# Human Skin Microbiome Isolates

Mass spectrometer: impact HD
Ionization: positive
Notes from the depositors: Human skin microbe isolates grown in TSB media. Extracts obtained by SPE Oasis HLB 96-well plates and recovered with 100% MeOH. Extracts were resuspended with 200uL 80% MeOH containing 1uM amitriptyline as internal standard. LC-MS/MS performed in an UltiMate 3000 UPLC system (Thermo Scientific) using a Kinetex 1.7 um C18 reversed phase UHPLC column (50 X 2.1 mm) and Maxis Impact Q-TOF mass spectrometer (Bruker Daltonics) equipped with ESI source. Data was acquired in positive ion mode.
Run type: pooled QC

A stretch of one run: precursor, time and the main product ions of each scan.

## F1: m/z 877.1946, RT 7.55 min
(136.9758 : 3),(211.0012 : 6),(285.0254 : 4),(359.0476 : 30),(360.0488 : 9),(361.0460 : 6),(433.0692 : 30),(434.0706 : 11),(435.0691 : 6),(467.0971 : 37),
(468.0973 : 16),(469.0960 : 10),(541.1188 : 100),(542.1192 : 49),(543.1172 : 36),(544.1188 : 9),(545.1136 : 3),(615.1389 : 12),(616.1393 : 7),(617.1378 : 5)

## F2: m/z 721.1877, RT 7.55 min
(225.0273 : 6),(226.9323 : 5),(237.0633 : 22),(238.0618 : 6),(239.0639 : 8),(266.9807 : 5),(285.0007 : 5),(286.9938 : 9),(299.0549 : 10),(300.0490 : 8),
(301.0486 : 7),(342.0092 : 5),(355.0583 : 10),(356.0635 : 8),(357.0546 : 20),(359.0253 : 6),(360.0122 : 4),(361.0172 : 7),(362.0163 : 5),(431.0786 : 7),
(459.2082 : 4),(519.2551 : 5),(551.3248 : 4),(685.4370 : 100),(686.4407 : 11),(719.4112 : 5),(719.5096 : 5),(719.5636 : 4),(721.1856 : 96)

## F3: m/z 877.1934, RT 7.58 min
(136.9746 : 4),(210.9998 : 4),(285.0252 : 4),(359.0476 : 31),(360.0482 : 8),(361.0463 : 4),(433.0700 : 27),(434.0705 : 11),(435.0680 : 7),(467.0970 : 38),
(468.0990 : 16),(469.0970 : 11),(470.0953 : 2),(541.1188 : 100),(542.1194 : 53),(543.1181 : 34),(544.1173 : 10),(545.1154 : 3),(615.1384 : 11),(616.1393 : 7),
(617.1369 : 5)

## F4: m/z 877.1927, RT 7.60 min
(136.9741 : 4),(211.0008 : 5),(285.0255 : 3),(359.0472 : 29),(360.0478 : 9),(361.0464 : 5),(433.0695 : 30),(434.0697 : 9),(435.0674 : 6),(467.0966 : 36),
(468.0984 : 15),(469.0961 : 10),(470.0939 : 2),(541.1185 : 100),(542.1191 : 48),(543.1166 : 34),(544.1171 : 11),(545.1126 : 3),(615.1379 : 11),(616.1400 : 6),
(617.1371 : 5)

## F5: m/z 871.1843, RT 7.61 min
(136.9738 : 2),(211.0012 : 4),(285.0255 : 2),(359.0477 : 22),(433.0689 : 26),(467.0978 : 35),(468.1007 : 4),(541.1185 : 100),(542.1177 : 10),(615.1375 : 11),
(871.1947 : 11)

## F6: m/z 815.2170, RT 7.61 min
(73.0116 : 6),(147.0423 : 6),(149.0209 : 18),(167.0322 : 19),(221.0670 : 14),(222.0667 : 5),(225.0249 : 17),(239.0783 : 43),(240.0795 : 9),(241.0746 : 6),
(266.9837 : 7),(281.0364 : 21),(282.0349 : 5),(283.0355 : 4),(284.9963 : 29),(285.9985 : 5),(286.9940 : 7),(299.0488 : 53),(300.0486 : 13),(301.0474 : 9),
(341.0087 : 8),(344.9658 : 6),(355.0599 : 100),(356.0601 : 39),(357.0584 : 18),(358.0608 : 6),(359.0186 : 26),(360.0196 : 8),(361.0180 : 5),(400.9821 : 6),
(415.0285 : 15),(416.0329 : 5),(417.0302 : 5),(418.9916 : 6),(419.9915 : 4),(429.0803 : 8)

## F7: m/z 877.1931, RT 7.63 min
(136.9748 : 3),(211.0005 : 4),(285.0247 : 4),(359.0473 : 31),(360.0486 : 9),(361.0463 : 5),(433.0696 : 29),(434.0699 : 11),(435.0674 : 7),(467.0973 : 35),
(468.0989 : 14),(469.0959 : 10),(470.0953 : 2),(541.1183 : 100),(542.1188 : 49),(543.1172 : 32),(544.1174 : 10),(545.1159 : 3),(615.1388 : 10),(616.1404 : 6),
(617.1383 : 5)

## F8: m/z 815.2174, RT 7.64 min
(73.0120 : 9),(91.0263 : 5),(147.0402 : 11),(149.0204 : 18),(167.0332 : 22),(207.0150 : 9),(221.0649 : 21),(225.0264 : 22),(239.0789 : 47),(240.0775 : 10),
(266.9841 : 12),(281.0387 : 21),(282.0384 : 9),(284.9951 : 29),(285.9982 : 9),(286.9945 : 8),(299.0494 : 65),(300.0503 : 16),(301.0500 : 9),(303.0064 : 6),
(341.0058 : 8),(344.9652 : 8),(355.0609 : 100),(356.0621 : 42),(357.0588 : 25),(358.0685 : 6),(359.0174 : 38),(360.0156 : 9),(361.0211 : 9),(373.0731 : 5),
(400.9756 : 6),(415.0298 : 11),(416.0264 : 9),(417.0276 : 5),(418.9852 : 7),(429.0836 : 6)

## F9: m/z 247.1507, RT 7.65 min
(107.0297 : 10),(124.0598 : 100),(125.0636 : 2),(148.0621 : 33),(165.0894 : 9)

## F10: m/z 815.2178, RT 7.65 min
(73.0131 : 10),(91.0268 : 5),(147.0402 : 16),(149.0200 : 16),(167.0321 : 25),(221.0650 : 28),(222.0655 : 6),(225.0241 : 28),(226.0249 : 6),(239.0782 : 48),
(240.0786 : 12),(266.9863 : 12),(281.0377 : 21),(284.9976 : 37),(285.9975 : 13),(286.9937 : 6),(299.0492 : 69),(300.0505 : 26),(301.0471 : 10),(341.0125 : 9),
(344.9652 : 11),(346.9627 : 7),(355.0601 : 100),(356.0612 : 39),(357.0573 : 23),(359.0172 : 28),(359.0563 : 5),(360.0190 : 12),(361.0172 : 8),(400.9782 : 6),
(415.0328 : 19),(416.0308 : 6),(417.0350 : 7),(418.9868 : 5),(420.0034 : 5),(429.0819 : 9)

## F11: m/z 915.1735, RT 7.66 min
(149.0216 : 3),(299.0546 : 2),(357.0581 : 2),(541.1193 : 4),(855.2084 : 100),(856.2123 : 86),(857.2098 : 62),(858.2119 : 31),(859.2161 : 12),(860.1989 : 6),
(915.1793 : 64)

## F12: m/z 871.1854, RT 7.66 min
(136.9751 : 4),(211.0005 : 5),(285.0235 : 5),(359.0465 : 23),(433.0707 : 24),(434.0696 : 2),(467.0988 : 38),(468.0974 : 3),(541.1185 : 100),(542.1151 : 10),
(615.1389 : 12),(871.1845 : 11)

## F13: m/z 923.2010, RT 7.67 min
(136.9761 : 3),(211.0008 : 6),(285.0190 : 2),(359.0473 : 42),(360.0498 : 10),(361.0457 : 7),(433.0697 : 32),(434.0709 : 15),(435.0704 : 8),(436.0646 : 2),
(467.0973 : 36),(468.0992 : 17),(469.0963 : 8),(541.1190 : 100),(542.1190 : 48),(543.1167 : 29),(544.1180 : 13),(545.1173 : 5),(615.1383 : 14),(616.1399 : 10),
(617.1434 : 5),(618.1404 : 3),(855.2101 : 58),(856.2093 : 43),(857.2095 : 43),(858.2111 : 23),(859.2090 : 8),(860.1913 : 4),(877.2109 : 2),(878.1935 : 3),
(880.1913 : 2),(919.1823 : 6),(920.1743 : 7),(921.1832 : 3)

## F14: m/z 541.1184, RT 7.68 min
(90.9436 : 1),(149.0199 : 2),(150.0221 : 1),(151.0190 : 1),(167.0325 : 2),(168.0334 : 1),(169.0299 : 1),(181.0617 : 1),(200.9320 : 1),(209.0605 : 1),
(223.0436 : 1),(225.0235 : 1),(239.0761 : 1),(241.0764 : 1),(256.2493 : 4),(257.2491 : 1),(281.0412 : 1),(283.0354 : 1),(283.2493 : 2),(284.2813 : 2),
(299.0504 : 3),(300.0491 : 3),(301.0476 : 3),(302.0451 : 1),(311.2850 : 3),(312.2890 : 2),(328.9532 : 1),(344.9727 : 1),(346.9655 : 2),(417.0315 : 1),
(418.0262 : 1),(497.2817 : 1),(541.1182 : 100)

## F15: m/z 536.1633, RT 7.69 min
(73.0123 : 5),(147.0406 : 15),(148.0419 : 5),(149.0204 : 35),(150.0179 : 3),(158.9402 : 6),(167.0332 : 27),(168.0332 : 4),(184.8662 : 3),(221.0694 : 6),
(223.0445 : 7),(225.0261 : 12),(239.0776 : 12),(256.2477 : 6),(281.0379 : 42),(282.0384 : 17),(283.0309 : 5),(283.2538 : 3),(284.2824 : 4),(284.9960 : 3),
(299.0490 : 100),(300.0504 : 37),(301.0467 : 18),(311.2789 : 4),(326.9550 : 6),(327.9515 : 3),(328.9553 : 3),(341.0067 : 4),(344.9659 : 19),(345.9689 : 7),
(346.9650 : 4),(359.0192 : 10),(360.0217 : 5),(415.0303 : 15),(416.0301 : 8),(417.0286 : 5)

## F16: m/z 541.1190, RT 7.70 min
(80.9165 : 1),(147.0398 : 1),(149.0203 : 2),(150.0213 : 1),(158.9401 : 1),(167.0319 : 2),(168.0313 : 1),(221.0669 : 1),(221.0964 : 1),(256.2496 : 3),
(257.2449 : 1),(281.0346 : 1),(282.0370 : 1),(283.0328 : 2),(283.2501 : 2),(284.0352 : 1),(284.2809 : 2),(299.0491 : 3),(300.0478 : 3),(301.0462 : 3),
(302.0486 : 1),(311.2825 : 2),(343.0067 : 1),(345.9667 : 1),(346.9658 : 1),(416.0306 : 1),(417.0338 : 1),(418.0301 : 1),(538.2671 : 1),(538.5896 : 1),
(539.2800 : 1),(539.3168 : 1),(541.1187 : 100)

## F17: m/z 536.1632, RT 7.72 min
(73.0126 : 5),(147.0406 : 15),(148.0385 : 4),(149.0204 : 31),(167.0329 : 27),(168.0336 : 4),(169.0306 : 5),(207.0134 : 3),(221.0665 : 4),(225.0259 : 12),
(239.0789 : 10),(241.0798 : 2),(256.2487 : 5),(281.0370 : 35),(282.0407 : 7),(282.2646 : 3),(283.0215 : 7),(283.2544 : 4),(299.0489 : 100),(300.0511 : 20),
(301.0466 : 12),(302.0468 : 3),(311.2818 : 5),(326.9534 : 9),(341.0113 : 5),(342.0089 : 3),(344.9674 : 21),(345.9658 : 10),(346.9706 : 5),(347.9696 : 2),
(359.0205 : 13),(360.0240 : 4),(415.0285 : 16),(416.0305 : 9),(417.0258 : 6)

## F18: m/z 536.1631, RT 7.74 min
(73.0119 : 3),(90.9452 : 2),(147.0413 : 11),(148.0403 : 3),(149.0209 : 24),(150.0230 : 4),(151.0158 : 2),(167.0323 : 30),(168.0336 : 3),(169.0315 : 4),
(207.0116 : 3),(221.0648 : 7),(223.0435 : 4),(225.0255 : 8),(239.0774 : 12),(256.2489 : 2),(281.0370 : 29),(282.0388 : 11),(282.2656 : 3),(283.0251 : 5),
(299.0494 : 100),(300.0515 : 21),(301.0469 : 14),(311.2809 : 5),(326.9553 : 6),(341.0057 : 4),(344.9669 : 20),(345.9653 : 5),(346.9641 : 3),(355.0598 : 3),
(359.0186 : 12),(360.0196 : 3),(361.0203 : 3),(415.0294 : 16),(416.0304 : 6),(417.0262 : 4)

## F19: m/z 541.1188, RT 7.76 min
(147.0419 : 1),(149.0205 : 1),(150.0217 : 1),(151.0186 : 1),(167.0328 : 1),(184.8700 : 1),(239.0788 : 1),(256.2496 : 2),(281.0394 : 1),(282.0406 : 1),
(283.0356 : 1),(283.2480 : 1),(284.0435 : 1),(284.2825 : 1),(299.0502 : 3),(300.0492 : 2),(301.0479 : 4),(302.0481 : 1),(311.2842 : 2),(345.9707 : 1),
(346.9612 : 1),(347.9678 : 1),(417.0258 : 1),(418.0294 : 1),(541.1188 : 100)

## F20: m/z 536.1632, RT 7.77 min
(73.0128 : 5),(147.0414 : 15),(149.0204 : 23),(150.0220 : 3),(167.0329 : 32),(168.0338 : 5),(169.0311 : 3),(207.0133 : 3),(221.0679 : 3),(223.0448 : 10),
(225.0246 : 14),(239.0777 : 12),(240.0797 : 3),(256.2483 : 7),(281.0381 : 37),(282.0374 : 9),(282.2686 : 3),(283.0322 : 7),(299.0493 : 100),(300.0501 : 32),
(301.0477 : 11),(302.0449 : 3),(311.2819 : 5),(326.9545 : 5),(327.9554 : 3),(341.0089 : 6),(344.9684 : 18),(345.9633 : 5),(346.9665 : 5),(359.0184 : 11),
(360.0226 : 5),(361.0183 : 3),(415.0301 : 22),(416.0305 : 9),(417.0256 : 5),(533.3754 : 3)

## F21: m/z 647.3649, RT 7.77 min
(147.0939 : 1),(158.9410 : 2),(226.9353 : 2),(240.9528 : 1),(291.1021 : 1),(347.1693 : 1),(363.2430 : 1),(585.5189 : 1),(591.3934 : 1),(608.4294 : 2),
(644.4952 : 1),(644.5507 : 1),(645.3406 : 1),(645.4005 : 1),(645.4954 : 1),(645.5300 : 2),(647.3654 : 100)

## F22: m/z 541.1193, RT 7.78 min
(73.0109 : 1),(147.0403 : 1),(149.0189 : 1),(150.0190 : 1),(151.0174 : 1),(167.0312 : 2),(169.0295 : 1),(184.8639 : 1),(227.0222 : 1),(239.0776 : 1),
(256.2513 : 2),(281.0417 : 1),(282.0391 : 1),(283.0331 : 1),(283.2501 : 1),(284.2826 : 2),(285.0277 : 1),(299.0487 : 4),(300.0507 : 2),(301.0471 : 4),
(302.0482 : 1),(311.2816 : 1),(344.9737 : 1),(346.9636 : 2),(361.0165 : 1),(417.0260 : 1),(541.1181 : 100)

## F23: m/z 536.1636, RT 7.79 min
(73.0132 : 4),(147.0413 : 9),(149.0204 : 33),(150.0207 : 6),(151.0187 : 3),(167.0336 : 22),(168.0355 : 3),(221.0643 : 6),(223.0453 : 7),(225.0256 : 14),
(239.0778 : 8),(256.2467 : 7),(281.0379 : 30),(282.0387 : 15),(282.2640 : 3),(283.0200 : 7),(299.0493 : 100),(300.0500 : 38),(301.0470 : 19),(302.0422 : 3),
(311.2844 : 4),(326.9556 : 5),(327.9591 : 3),(341.0140 : 3),(344.9680 : 30),(345.9677 : 7),(346.9646 : 5),(347.9615 : 3),(355.0586 : 2),(359.0222 : 12),
(360.0195 : 4),(361.0206 : 4),(362.9787 : 3),(415.0287 : 11),(416.0293 : 8),(417.0249 : 5)

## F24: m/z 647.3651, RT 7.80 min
(132.9580 : 2),(158.9403 : 4),(172.9574 : 3),(176.9930 : 2),(226.9314 : 3),(235.0378 : 2),(347.1609 : 3),(441.2898 : 3),(587.5432 : 2),(608.4295 : 4),
(645.4445 : 2),(645.4901 : 4),(645.5419 : 3),(647.3647 : 100)

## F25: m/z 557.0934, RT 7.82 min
(90.9442 : 99),(158.9417 : 74),(197.0626 : 71),(200.9305 : 60),(214.9486 : 52),(277.1293 : 62),(293.1576 : 63),(303.1483 : 53),(309.1121 : 52),(486.1047 : 59),
(555.2997 : 100),(555.4455 : 80)

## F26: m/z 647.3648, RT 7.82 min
(132.9598 : 7),(147.0911 : 12),(158.9407 : 7),(172.9559 : 9),(184.8701 : 5),(216.9059 : 6),(226.9373 : 7),(291.1024 : 7),(347.1660 : 8),(441.2840 : 9),
(608.4225 : 33),(609.4312 : 8),(644.5244 : 8),(645.4939 : 10),(645.5505 : 11),(647.3645 : 100)

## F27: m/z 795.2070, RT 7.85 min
(64.9436 : 2),(156.9659 : 2),(158.9384 : 3),(216.9008 : 3),(223.0508 : 3),(226.0414 : 2),(226.9313 : 5),(237.0624 : 16),(238.0618 : 8),(239.0630 : 6),
(240.0712 : 2),(240.9491 : 3),(283.0368 : 3),(284.9975 : 5),(285.9973 : 3),(299.0460 : 6),(300.0501 : 3),(301.0484 : 5),(342.0089 : 2),(355.0617 : 18),
(356.0613 : 12),(357.0625 : 8),(359.0166 : 6),(360.0132 : 4),(361.0172 : 5),(371.0950 : 3),(372.0952 : 3),(373.0919 : 5),(419.0262 : 2),(429.0971 : 3),
(430.0850 : 3),(431.0801 : 3),(453.2358 : 2),(793.4214 : 3),(793.5699 : 3),(795.2050 : 100)

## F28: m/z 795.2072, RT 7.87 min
(73.0123 : 4),(149.0200 : 3),(158.9398 : 3),(167.0317 : 2),(172.9589 : 2),(224.0511 : 2),(225.0299 : 2),(226.9347 : 3),(237.0620 : 15),(238.0623 : 9),
(239.0623 : 5),(266.9908 : 2),(281.0397 : 2),(284.9983 : 3),(285.9969 : 2),(286.9948 : 3),(299.0519 : 6),(300.0548 : 3),(301.0466 : 6),(343.0091 : 2),
(355.0611 : 11),(356.0597 : 8),(357.0567 : 10),(358.0562 : 3),(359.0198 : 7),(360.0210 : 6),(361.0206 : 5),(371.0909 : 2),(372.0941 : 2),(373.0885 : 3),
(430.0950 : 2),(431.0772 : 3),(432.0891 : 3),(520.2642 : 2),(793.4407 : 4),(795.2067 : 100)

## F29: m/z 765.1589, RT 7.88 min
(102.0974 : 11),(132.9613 : 2),(209.0598 : 2),(223.0462 : 3),(224.0461 : 2),(225.0264 : 4),(226.0259 : 2),(226.9327 : 2),(240.9518 : 2),(285.0037 : 2),
(286.9988 : 2),(299.0496 : 4),(300.0510 : 3),(301.0471 : 3),(302.0520 : 2),(355.0609 : 5),(356.0646 : 5),(357.0629 : 6),(361.0156 : 2),(371.0896 : 2),
(451.2503 : 2),(573.3082 : 2),(761.4363 : 3),(762.4339 : 3),(763.4535 : 2),(763.5242 : 2),(763.5713 : 2),(765.1597 : 100)

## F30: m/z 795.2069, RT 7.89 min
(149.0190 : 2),(167.0326 : 4),(223.0463 : 3),(224.0497 : 3),(225.0252 : 3),(225.0399 : 4),(226.9339 : 4),(237.0623 : 19),(238.0651 : 6),(239.0621 : 4),
(281.0349 : 2),(283.0329 : 2),(284.9950 : 7),(285.9998 : 2),(286.9957 : 5),(299.0509 : 9),(300.0491 : 6),(301.0449 : 3),(341.0082 : 2),(355.0612 : 13),
(356.0617 : 11),(357.0614 : 13),(358.0556 : 3),(359.0190 : 8),(360.0209 : 3),(361.0193 : 5),(371.0881 : 4),(372.0905 : 3),(373.0908 : 5),(417.0290 : 2),
(429.0842 : 4),(430.0860 : 2),(431.0781 : 6),(432.0804 : 3),(793.5513 : 2),(795.2076 : 100)

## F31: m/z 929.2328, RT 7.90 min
(149.0208 : 2),(223.0453 : 5),(224.0457 : 2),(225.0249 : 2),(266.9855 : 2),(281.0371 : 3),(283.0334 : 2),(284.9971 : 6),(285.9951 : 2),(297.0731 : 2),
(299.0508 : 9),(300.0508 : 4),(301.0521 : 2),(341.0052 : 2),(342.0101 : 2),(355.0608 : 21),(356.0610 : 19),(357.0573 : 9),(358.0600 : 4),(359.0209 : 10),
(360.0201 : 6),(361.0175 : 4),(362.0174 : 2),(371.0915 : 7),(372.0947 : 4),(373.0872 : 4),(429.0804 : 7),(430.0803 : 4),(431.0785 : 6),(432.0830 : 2),
(445.1169 : 2),(795.2044 : 17),(796.2072 : 12),(797.2059 : 8),(798.1968 : 3),(929.2294 : 100)

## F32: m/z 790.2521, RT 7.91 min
(73.0117 : 6),(147.0405 : 7),(149.0194 : 9),(223.0457 : 21),(225.0258 : 12),(237.0628 : 100),(238.0651 : 19),(239.0701 : 7),(266.9826 : 8),(281.0379 : 17),
(284.9974 : 22),(285.9950 : 5),(297.0719 : 7),(299.0493 : 41),(300.0492 : 19),(301.0467 : 8),(341.0062 : 19),(342.0080 : 7),(344.9660 : 7),(355.0608 : 98),
(356.0616 : 36),(357.0590 : 24),(358.0573 : 6),(359.0194 : 51),(360.0196 : 17),(361.0137 : 15),(371.0919 : 37),(372.0926 : 10),(373.0779 : 6),(415.0269 : 10),
(416.0322 : 6),(429.0829 : 23),(430.0800 : 11),(431.0844 : 6),(445.1136 : 8),(503.1083 : 8)

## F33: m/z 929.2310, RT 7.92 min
(149.0221 : 2),(223.0461 : 6),(225.0280 : 4),(281.0377 : 3),(284.9973 : 4),(285.9955 : 3),(297.0676 : 2),(299.0510 : 9),(300.0511 : 4),(301.0458 : 4),
(341.0029 : 2),(342.0095 : 3),(343.0025 : 2),(355.0608 : 23),(356.0623 : 16),(357.0603 : 14),(358.0611 : 3),(359.0182 : 8),(359.0560 : 2),(360.0215 : 5),
(361.0172 : 4),(371.0924 : 10),(372.0926 : 5),(373.0895 : 5),(429.0815 : 7),(430.0858 : 5),(431.0795 : 6),(432.0817 : 2),(445.1112 : 2),(446.1165 : 2),
(447.1117 : 2),(795.2068 : 11),(796.2078 : 8),(797.2083 : 6),(798.2110 : 2),(929.2310 : 100)

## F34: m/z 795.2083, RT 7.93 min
(149.0204 : 3),(167.0314 : 3),(223.0453 : 4),(225.0255 : 6),(226.9358 : 3),(237.0634 : 24),(238.0636 : 10),(239.0612 : 9),(281.0368 : 6),(283.0342 : 3),
(284.9980 : 7),(285.9957 : 5),(299.0498 : 16),(300.0492 : 6),(301.0467 : 5),(302.0479 : 4),(341.0054 : 4),(342.0093 : 3),(343.0060 : 3),(355.0605 : 20),
(356.0614 : 14),(357.0588 : 20),(358.0603 : 5),(359.0189 : 12),(359.0553 : 3),(360.0200 : 10),(361.0196 : 10),(362.0173 : 3),(371.0918 : 3),(372.0926 : 4),
(373.0926 : 3),(375.0642 : 3),(429.0791 : 4),(430.0829 : 5),(431.0752 : 4),(795.2076 : 100)

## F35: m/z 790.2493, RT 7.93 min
(147.0416 : 6),(167.0343 : 9),(223.0475 : 21),(224.0463 : 5),(225.0263 : 15),(237.0628 : 89),(238.0656 : 15),(239.0664 : 12),(266.9852 : 6),(281.0350 : 19),
(282.0405 : 7),(284.9984 : 21),(285.9977 : 6),(286.9939 : 5),(297.0701 : 5),(299.0492 : 59),(300.0510 : 15),(301.0518 : 6),(341.0052 : 11),(342.0057 : 6),
(355.0594 : 100),(356.0616 : 38),(357.0585 : 23),(359.0186 : 57),(360.0202 : 17),(361.0174 : 12),(371.0927 : 30),(372.0921 : 12),(373.0770 : 6),(415.0339 : 5),
(416.0299 : 6),(429.0827 : 28),(430.0853 : 15),(431.0874 : 7),(445.1128 : 8),(503.1042 : 8)

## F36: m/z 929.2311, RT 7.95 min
(167.0330 : 3),(223.0457 : 7),(224.0456 : 2),(266.9861 : 2),(281.0364 : 3),(283.0345 : 2),(284.9981 : 5),(285.9971 : 2),(297.0690 : 2),(299.0494 : 8),
(300.0488 : 4),(301.0465 : 4),(341.0055 : 3),(342.0088 : 2),(343.0051 : 2),(355.0600 : 28),(356.0611 : 18),(357.0591 : 14),(358.0592 : 3),(359.0189 : 12),
(360.0195 : 6),(361.0184 : 6),(371.0920 : 9),(372.0951 : 6),(373.0874 : 6),(429.0799 : 5),(430.0828 : 5),(431.0801 : 5),(432.0804 : 2),(445.1163 : 2),
(446.1154 : 3),(447.1106 : 3),(795.2054 : 8),(796.2061 : 5),(797.2072 : 2),(929.2304 : 100)

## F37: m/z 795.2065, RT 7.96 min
(130.1326 : 3),(149.0191 : 5),(167.0338 : 3),(221.0695 : 2),(223.0455 : 7),(225.0258 : 4),(237.0629 : 15),(238.0637 : 12),(239.0611 : 8),(281.0368 : 3),
(283.0350 : 4),(284.9950 : 5),(285.9953 : 4),(286.9936 : 4),(299.0484 : 13),(300.0522 : 10),(301.0487 : 9),(302.0462 : 3),(341.0072 : 4),(342.0090 : 4),
(343.0077 : 3),(355.0605 : 19),(356.0618 : 10),(357.0575 : 16),(358.0595 : 4),(359.0174 : 9),(360.0195 : 8),(361.0196 : 9),(371.0914 : 4),(372.0927 : 4),
(373.0837 : 3),(429.0806 : 3),(430.0856 : 3),(431.0804 : 6),(793.4343 : 3),(795.2057 : 100)

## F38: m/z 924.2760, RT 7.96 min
(73.0120 : 5),(149.0204 : 5),(167.0331 : 5),(221.0666 : 3),(223.0457 : 15),(224.0445 : 4),(225.0252 : 9),(239.0768 : 5),(266.9865 : 5),(281.0368 : 10),
(282.0393 : 3),(284.9958 : 18),(285.9972 : 5),(297.0699 : 7),(299.0492 : 33),(300.0502 : 8),(301.0472 : 5),(341.0064 : 10),(342.0094 : 4),(355.0598 : 100),
(356.0609 : 35),(357.0589 : 24),(358.0563 : 5),(359.0199 : 32),(360.0201 : 11),(361.0158 : 6),(371.0924 : 32),(372.0937 : 15),(373.0855 : 10),(415.0296 : 4),
(429.0819 : 31),(430.0825 : 14),(431.0810 : 7),(445.1155 : 14),(446.1159 : 7),(503.1035 : 4)

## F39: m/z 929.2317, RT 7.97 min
(73.0130 : 3),(149.0197 : 2),(167.0333 : 2),(223.0456 : 8),(224.0453 : 2),(225.0257 : 3),(281.0375 : 3),(284.9964 : 6),(285.9970 : 3),(297.0686 : 2),
(299.0498 : 11),(300.0498 : 5),(301.0482 : 4),(341.0068 : 4),(342.0098 : 2),(343.0074 : 3),(355.0600 : 28),(356.0602 : 17),(357.0595 : 17),(358.0576 : 5),
(359.0201 : 10),(360.0213 : 6),(361.0182 : 6),(371.0902 : 9),(372.0941 : 5),(373.0892 : 6),(374.0877 : 2),(429.0815 : 5),(430.0836 : 6),(431.0806 : 5),
(445.1152 : 3),(446.1146 : 3),(447.1142 : 2),(795.2042 : 4),(796.2015 : 2),(929.2299 : 100)

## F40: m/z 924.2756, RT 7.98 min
(73.0126 : 4),(149.0204 : 4),(167.0343 : 4),(223.0455 : 17),(224.0495 : 3),(225.0263 : 6),(239.0786 : 5),(266.9840 : 4),(281.0371 : 8),(284.9965 : 18),
(285.9956 : 5),(297.0695 : 8),(299.0495 : 33),(300.0493 : 8),(301.0469 : 4),(341.0077 : 10),(342.0089 : 3),(343.0071 : 3),(355.0606 : 100),(356.0615 : 34),
(357.0582 : 20),(358.0581 : 4),(359.0203 : 35),(360.0194 : 13),(361.0163 : 9),(371.0930 : 38),(372.0929 : 16),(373.0863 : 9),(415.0308 : 4),(429.0825 : 32),
(430.0836 : 15),(431.0799 : 7),(432.0786 : 3),(445.1165 : 12),(446.1155 : 5),(447.1120 : 3)
